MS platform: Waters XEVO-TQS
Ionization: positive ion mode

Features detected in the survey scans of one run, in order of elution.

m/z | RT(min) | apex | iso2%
367.081 | 4.50 | 1.1e6 | -
269.474 | 4.50 | 1.0e6 | -
149.976 | 4.50 | 9.7e5 | -
421.614 | 4.56 | 1.7e6 | -
268.129 | 4.56 | 1.3e6 | -
252.512 | 4.56 | 1.2e6 | -
268.193 | 4.56 | 1.2e6 | -
422.382 | 4.56 | 1.0e6 | -
252.448 | 4.56 | 9.9e5 | -
250.464 | 4.56 | 8.9e5 | -
144.536 | 4.56 | 7.5e5 | -
164.825 | 4.61 | 9.3e5 | -
267.553 | 4.61 | 8.7e5 | -
366.761 | 4.66 | 1.5e6 | -
250.528 | 4.66 | 1.1e6 | -
163.801 | 4.66 | 1.0e6 | -
162.265 | 4.66 | 9.6e5 | -
199.196 | 4.66 | 9.0e5 | -
428.718 | 4.66 | 6.7e5 | -
270.050 | 4.71 | 1.0e6 | -
267.617 | 4.71 | 1.0e6 | -
314.085 | 4.71 | 9.8e5 | -
150.040 | 4.71 | 9.2e5 | -
336.679 | 4.71 | 9.0e5 | -
366.569 | 4.71 | 8.8e5 | -
149.848 | 4.71 | 8.3e5 | -
358.505 | 4.71 | 7.9e5 | -
367.209 | 4.71 | 6.6e5 | -
140.247 | 4.77 | 1.9e6 | -
359.081 | 4.77 | 1.1e6 | -
158.105 | 4.77 | 9.5e5 | -
144.472 | 4.77 | 7.5e5 | -
465.585 | 4.77 | 6.4e5 | -
422.254 | 4.82 | 1.8e6 | -
178.522 | 4.82 | 1.4e6 | -
492.979 | 4.82 | 7.8e5 | -
466.097 | 4.82 | 6.3e5 | -
422.894 | 4.82 | 6.1e5 | -
269.730 | 4.87 | 1.7e6 | -
358.825 | 4.87 | 1.1e6 | -
199.068 | 4.87 | 7.4e5 | -
180.058 | 4.92 | 1.1e6 | -
367.145 | 4.92 | 9.3e5 | -
395.820 | 4.92 | 6.9e5 | -
118.742 | 4.92 | 6.5e5 | -
395.436 | 4.98 | 1.0e6 | -
179.738 | 4.98 | 8.5e5 | -
337.319 | 4.98 | 7.5e5 | -
163.481 | 4.98 | 5.6e5 | -
199.132 | 4.98 | 5.1e5 | -
368.041 | 4.98 | 4.4e5 | -
358.889 | 5.03 | 8.0e5 | -
200.156 | 5.03 | 6.9e5 | -
250.848 | 5.08 | 1.0e6 | -
118.678 | 5.08 | 7.5e5 | -
337.255 | 5.08 | 5.4e5 | -
492.723 | 5.14 | 9.1e5 | -
149.848 | 5.14 | 5.3e5 | -
145.048 | 5.19 | 1.4e6 | -
198.684 | 5.19 | 1.1e6 | -
269.538 | 5.19 | 9.9e5 | -
164.185 | 5.19 | 8.7e5 | -
336.871 | 5.19 | 8.2e5 | -
422.382 | 5.24 | 1.1e6 | -
119.254 | 5.24 | 9.6e5 | -
422.446 | 5.24 | 5.0e5 | -
164.953 | 5.29 | 2.2e6 | -
163.993 | 5.29 | 9.6e5 | -
252.512 | 5.29 | 8.2e5 | -
183.131 | 5.29 | 6.7e5 | -
435.055 | 5.29 | 5.7e5 | -
141.783 | 5.29 | 5.7e5 | -
164.633 | 5.35 | 2.0e6 | -
165.209 | 5.35 | 1.8e6 | -
252.576 | 5.35 | 1.5e6 | -
123.670 | 5.35 | 1.4e6 | -
183.899 | 5.35 | 1.2e6 | -
493.043 | 5.35 | 1.1e6 | -
267.425 | 5.35 | 7.8e5 | -
164.249 | 5.35 | 6.6e5 | -
165.593 | 5.35 | 6.0e5 | -
165.081 | 5.40 | 2.9e6 | -
164.761 | 5.40 | 1.9e6 | -
183.003 | 5.40 | 1.6e6 | -
164.569 | 5.40 | 1.6e6 | -
124.246 | 5.40 | 1.5e6 | -
465.969 | 5.40 | 8.5e5 | -
269.602 | 5.40 | 7.0e5 | -
457.009 | 5.40 | 5.5e5 | -
164.697 | 5.45 | 2.2e6 | -
166.937 | 5.45 | 1.3e6 | -
396.076 | 5.45 | 5.5e5 | -
166.873 | 5.50 | 1.3e6 | -
166.681 | 5.50 | 1.1e6 | -
182.875 | 5.50 | 1.0e6 | -
183.835 | 5.50 | 8.5e5 | -
165.849 | 5.50 | 8.3e5 | -
123.478 | 5.50 | 8.1e5 | -
124.694 | 5.50 | 6.8e5 | -
184.027 | 5.50 | 6.7e5 | -
394.540 | 5.61 | 1.2e6 | -
149.656 | 5.61 | 8.3e5 | -
366.633 | 5.61 | 7.2e5 | -
123.606 | 5.66 | 1.1e6 | -
123.926 | 5.72 | 1.7e6 | -
144.600 | 5.72 | 1.5e6 | -
164.889 | 5.77 | 3.0e6 | -
164.825 | 5.77 | 2.6e6 | -
161.689 | 5.77 | 2.5e6 | -
123.862 | 5.77 | 2.2e6 | -
123.798 | 5.77 | 2.1e6 | -
162.201 | 5.77 | 2.0e6 | -
165.145 | 5.77 | 2.0e6 | -
250.784 | 5.77 | 1.8e6 | -
124.054 | 5.77 | 1.7e6 | -
178.650 | 5.77 | 1.4e6 | -
165.273 | 5.77 | 1.4e6 | -
144.664 | 5.77 | 1.4e6 | -
163.865 | 5.77 | 1.3e6 | -
149.912 | 5.77 | 1.2e6 | -
144.536 | 5.77 | 1.2e6 | -
278.562 | 5.77 | 1.1e6 | -
162.265 | 5.77 | 9.8e5 | -
179.610 | 5.77 | 9.6e5 | -
163.801 | 5.77 | 8.1e5 | -
138.711 | 5.82 | 4.2e6 | -
157.465 | 5.82 | 4.2e6 | -
297.444 | 5.82 | 3.8e6 | -
199.580 | 5.82 | 3.7e6 | -
199.068 | 5.82 | 3.5e6 | -
213.725 | 5.82 | 3.4e6 | -
98.196 | 5.82 | 3.3e6 | -
199.196 | 5.82 | 3.1e6 | -
165.017 | 5.82 | 2.9e6 | -
162.009 | 5.82 | 2.7e6 | -
172.058 | 5.82 | 2.6e6 | -
171.546 | 5.82 | 2.6e6 | -
161.945 | 5.82 | 2.6e6 | -
198.684 | 5.82 | 2.5e6 | -
198.620 | 5.82 | 2.4e6 | -
214.109 | 5.82 | 2.4e6 | -
178.842 | 5.82 | 2.3e6 | -
213.917 | 5.82 | 2.2e6 | -
161.881 | 5.82 | 2.1e6 | -
178.778 | 5.82 | 2.1e6 | -
140.631 | 5.82 | 2.0e6 | -
123.990 | 5.82 | 1.9e6 | -
171.802 | 5.82 | 1.9e6 | -
124.118 | 5.82 | 1.7e6 | -
144.024 | 5.82 | 1.7e6 | -
141.847 | 5.82 | 1.7e6 | -
158.873 | 5.82 | 1.7e6 | -
138.455 | 5.82 | 1.6e6 | -
181.659 | 5.82 | 1.6e6 | -
414.637 | 5.82 | 1.5e6 | -
143.703 | 5.82 | 1.5e6 | -
279.074 | 5.82 | 1.3e6 | -
164.057 | 5.82 | 1.3e6 | -
330.534 | 5.82 | 1.2e6 | -
250.848 | 5.82 | 1.2e6 | -
252.704 | 5.82 | 1.2e6 | -
145.112 | 5.82 | 1.2e6 | -
141.719 | 5.82 | 1.1e6 | -
142.167 | 5.82 | 9.8e5 | -
268.065 | 5.82 | 9.5e5 | -
269.666 | 5.82 | 9.5e5 | -
212.893 | 5.82 | 8.7e5 | -
141.975 | 5.82 | 8.2e5 | -
149.720 | 5.82 | 7.5e5 | -
298.148 | 5.87 | 4.3e6 | -
255.776 | 5.87 | 4.3e6 | -
297.636 | 5.87 | 4.2e6 | -
138.647 | 5.87 | 4.1e6 | -
199.132 | 5.87 | 4.0e6 | -
255.904 | 5.87 | 4.0e6 | -
255.520 | 5.87 | 4.0e6 | -
255.840 | 5.87 | 3.9e6 | -
297.572 | 5.87 | 3.9e6 | -
255.456 | 5.87 | 3.8e6 | -
256.032 | 5.87 | 3.7e6 | -
97.684 | 5.87 | 3.6e6 | -
158.233 | 5.87 | 3.6e6 | -
256.096 | 5.87 | 3.6e6 | -
213.981 | 5.87 | 3.5e6 | -
255.968 | 5.87 | 3.4e6 | -
255.648 | 5.87 | 3.2e6 | -
200.220 | 5.87 | 3.1e6 | -
256.545 | 5.87 | 3.1e6 | -
255.712 | 5.87 | 2.8e6 | -
139.223 | 5.87 | 2.8e6 | -
158.297 | 5.87 | 2.7e6 | -
256.161 | 5.87 | 2.6e6 | -
256.801 | 5.87 | 2.5e6 | -
256.481 | 5.87 | 2.5e6 | -
182.107 | 5.87 | 2.5e6 | -
141.079 | 5.87 | 2.5e6 | -
213.469 | 5.87 | 2.4e6 | -
257.057 | 5.87 | 2.3e6 | -
161.753 | 5.87 | 2.3e6 | -
256.224 | 5.87 | 2.2e6 | -
257.121 | 5.87 | 2.1e6 | -
140.823 | 5.87 | 2.1e6 | -
181.403 | 5.87 | 2.0e6 | -
161.817 | 5.87 | 2.0e6 | -
199.452 | 5.87 | 1.9e6 | -
269.794 | 5.87 | 1.9e6 | -
297.380 | 5.87 | 1.9e6 | -
159.001 | 5.87 | 1.8e6 | -
257.185 | 5.87 | 1.8e6 | -
141.143 | 5.87 | 1.8e6 | -
171.674 | 5.87 | 1.8e6 | -
171.482 | 5.87 | 1.7e6 | -
199.324 | 5.87 | 1.7e6 | -
255.328 | 5.87 | 1.7e6 | -
172.762 | 5.87 | 1.6e6 | -
215.005 | 5.87 | 1.6e6 | -
252.960 | 5.87 | 1.6e6 | -
123.734 | 5.87 | 1.5e6 | -
158.617 | 5.87 | 1.5e6 | -
214.813 | 5.87 | 1.5e6 | -
414.957 | 5.87 | 1.5e6 | -
143.960 | 5.87 | 1.4e6 | -
182.171 | 5.87 | 1.4e6 | -
144.152 | 5.87 | 1.3e6 | -
185.115 | 5.87 | 1.2e6 | -
373.034 | 5.87 | 1.2e6 | -
144.856 | 5.87 | 1.2e6 | -
372.714 | 5.87 | 1.2e6 | -
298.980 | 5.87 | 1.2e6 | -
267.489 | 5.87 | 1.1e6 | -
184.987 | 5.87 | 1.1e6 | -
414.573 | 5.87 | 1.1e6 | -
218.782 | 5.87 | 1.0e6 | -
296.868 | 5.87 | 9.4e5 | -
161.433 | 5.87 | 9.2e5 | -
366.825 | 5.87 | 8.4e5 | -
158.425 | 5.87 | 7.4e5 | -
297.508 | 5.93 | 3.8e6 | -
97.556 | 5.93 | 3.7e6 | -
213.853 | 5.93 | 3.6e6 | -
213.789 | 5.93 | 3.6e6 | -
138.519 | 5.93 | 3.4e6 | -
256.673 | 5.93 | 3.0e6 | -
199.260 | 5.93 | 2.9e6 | -
256.737 | 5.93 | 2.9e6 | -
198.556 | 5.93 | 2.9e6 | -
256.417 | 5.93 | 2.8e6 | -
256.993 | 5.93 | 2.8e6 | -
213.661 | 5.93 | 2.7e6 | -
171.930 | 5.93 | 2.4e6 | -
256.865 | 5.93 | 2.4e6 | -
140.887 | 5.93 | 2.3e6 | -
213.597 | 5.93 | 2.3e6 | -
213.533 | 5.93 | 2.2e6 | -
171.738 | 5.93 | 2.2e6 | -
179.098 | 5.93 | 2.2e6 | -
214.173 | 5.93 | 2.1e6 | -
140.695 | 5.93 | 2.1e6 | -
181.787 | 5.93 | 2.1e6 | -
140.503 | 5.93 | 2.0e6 | -
214.621 | 5.93 | 1.9e6 | -
140.567 | 5.93 | 1.8e6 | -
253.024 | 5.93 | 1.7e6 | -
214.557 | 5.93 | 1.6e6 | -
141.015 | 5.93 | 1.6e6 | -
213.405 | 5.93 | 1.6e6 | -
297.316 | 5.93 | 1.6e6 | -
143.832 | 5.93 | 1.6e6 | -
214.877 | 5.93 | 1.4e6 | -
144.088 | 5.93 | 1.4e6 | -
171.994 | 5.93 | 1.4e6 | -
164.121 | 5.93 | 1.4e6 | -
181.979 | 5.93 | 1.4e6 | -
214.941 | 5.93 | 1.3e6 | -
143.639 | 5.93 | 1.3e6 | -
163.545 | 5.93 | 1.3e6 | -
149.848 | 5.93 | 1.2e6 | -
256.289 | 5.93 | 1.2e6 | -
298.276 | 5.93 | 1.2e6 | -
338.855 | 5.93 | 1.2e6 | -
267.745 | 5.93 | 9.4e5 | -
315.749 | 5.93 | 9.1e5 | -
184.731 | 5.93 | 7.7e5 | -
139.159 | 5.98 | 4.3e6 | -
200.156 | 5.98 | 4.2e6 | -
199.004 | 5.98 | 4.2e6 | -
256.929 | 5.98 | 3.8e6 | -
198.812 | 5.98 | 3.8e6 | -
97.620 | 5.98 | 3.7e6 | -
198.876 | 5.98 | 3.5e6 | -
255.584 | 5.98 | 3.5e6 | -
256.609 | 5.98 | 2.9e6 | -
140.759 | 5.98 | 2.8e6 | -
198.748 | 5.98 | 2.8e6 | -
199.516 | 5.98 | 2.6e6 | -
140.951 | 5.98 | 2.6e6 | -
298.212 | 5.98 | 2.3e6 | -
182.043 | 5.98 | 2.1e6 | -
162.137 | 5.98 | 2.1e6 | -
171.866 | 5.98 | 1.8e6 | -
158.553 | 5.98 | 1.7e6 | -
171.610 | 5.98 | 1.7e6 | -
98.260 | 5.98 | 1.7e6 | -
172.122 | 5.98 | 1.6e6 | -
158.937 | 5.98 | 1.6e6 | -
179.994 | 5.98 | 1.5e6 | -
141.207 | 5.98 | 1.5e6 | -
296.932 | 5.98 | 1.4e6 | -
414.509 | 5.98 | 1.4e6 | -
330.598 | 5.98 | 1.3e6 | -
215.069 | 5.98 | 1.3e6 | -
182.299 | 5.98 | 1.3e6 | -
143.768 | 5.98 | 1.2e6 | -
330.727 | 5.98 | 1.2e6 | -
372.586 | 5.98 | 1.1e6 | -
372.842 | 5.98 | 8.5e5 | -
218.910 | 5.98 | 8.2e5 | -
414.765 | 5.98 | 8.1e5 | -
141.271 | 5.98 | 8.0e5 | -
296.676 | 5.98 | 7.7e5 | -
181.339 | 6.03 | 4.2e6 | -
214.045 | 6.03 | 2.4e6 | -
178.970 | 6.03 | 2.3e6 | -
97.492 | 6.03 | 1.8e6 | -
253.088 | 6.03 | 1.4e6 | -
269.922 | 6.03 | 1.4e6 | -
180.378 | 6.03 | 1.3e6 | -
182.235 | 6.03 | 1.3e6 | -
163.609 | 6.03 | 1.2e6 | -
158.489 | 6.03 | 1.2e6 | -
144.728 | 6.03 | 1.2e6 | -
198.492 | 6.03 | 1.2e6 | -
267.617 | 6.03 | 1.1e6 | -
288.803 | 6.03 | 1.1e6 | -
372.970 | 6.03 | 1.1e6 | -
181.595 | 6.03 | 9.8e5 | -
163.737 | 6.03 | 9.5e5 | -
161.561 | 6.08 | 2.3e6 | -
200.284 | 6.08 | 2.0e6 | -
181.915 | 6.08 | 1.5e6 | -
163.993 | 6.08 | 1.4e6 | -
256.353 | 6.08 | 1.4e6 | -
150.232 | 6.08 | 1.3e6 | -
179.930 | 6.08 | 1.1e6 | -
254.944 | 6.14 | 1.4e6 | -
118.806 | 6.14 | 9.3e5 | -
217.821 | 6.14 | 9.3e5 | -
180.058 | 6.14 | 9.2e5 | -
161.497 | 6.19 | 1.4e6 | -
144.920 | 6.19 | 1.2e6 | -
421.870 | 6.19 | 1.2e6 | -
422.254 | 6.19 | 8.8e5 | -
200.348 | 6.24 | 1.7e6 | -
250.912 | 6.24 | 1.2e6 | -
150.296 | 6.30 | 1.3e6 | -
179.290 | 6.30 | 1.1e6 | -
366.889 | 6.30 | 9.5e5 | -
395.436 | 6.30 | 8.6e5 | -
251.040 | 6.30 | 8.2e5 | -
254.880 | 6.30 | 8.0e5 | -
163.673 | 6.30 | 7.0e5 | -
339.111 | 6.35 | 1.1e6 | -
394.604 | 6.40 | 1.2e6 | -
180.122 | 6.40 | 1.2e6 | -
150.104 | 6.40 | 1.0e6 | -
366.697 | 6.40 | 1.0e6 | -
179.866 | 6.40 | 9.8e5 | -
119.254 | 6.40 | 9.6e5 | -
423.086 | 6.40 | 8.2e5 | -
267.873 | 6.40 | 8.1e5 | -
269.026 | 6.40 | 6.9e5 | -
144.664 | 6.40 | 6.0e5 | -
366.761 | 6.40 | 5.7e5 | -
149.976 | 6.45 | 1.1e6 | -
179.802 | 6.45 | 8.6e5 | -
367.017 | 6.45 | 6.0e5 | -
268.513 | 6.51 | 8.9e5 | -
279.330 | 6.51 | 7.1e5 | -
250.848 | 6.51 | 7.0e5 | -
118.678 | 6.51 | 6.3e5 | -
252.768 | 6.56 | 1.2e6 | -
367.145 | 6.56 | 4.6e5 | -
268.449 | 6.61 | 5.8e5 | -
253.024 | 6.61 | 4.2e5 | -
267.745 | 6.61 | 3.9e5 | -
422.126 | 6.66 | 1.6e6 | -
250.336 | 6.66 | 5.4e5 | -
141.015 | 6.66 | 5.1e5 | -
252.512 | 6.66 | 4.8e5 | -
268.898 | 6.72 | 1.1e6 | -
269.730 | 6.72 | 7.0e5 | -
252.704 | 6.72 | 6.5e5 | -
421.486 | 6.72 | 4.4e5 | -
428.910 | 6.72 | 3.4e5 | -
421.742 | 6.77 | 1.5e6 | -
149.784 | 6.77 | 8.7e5 | -
366.889 | 6.77 | 7.7e5 | -
466.161 | 6.77 | 4.9e5 | -
118.998 | 6.82 | 1.2e6 | -
394.860 | 6.88 | 1.6e6 | -
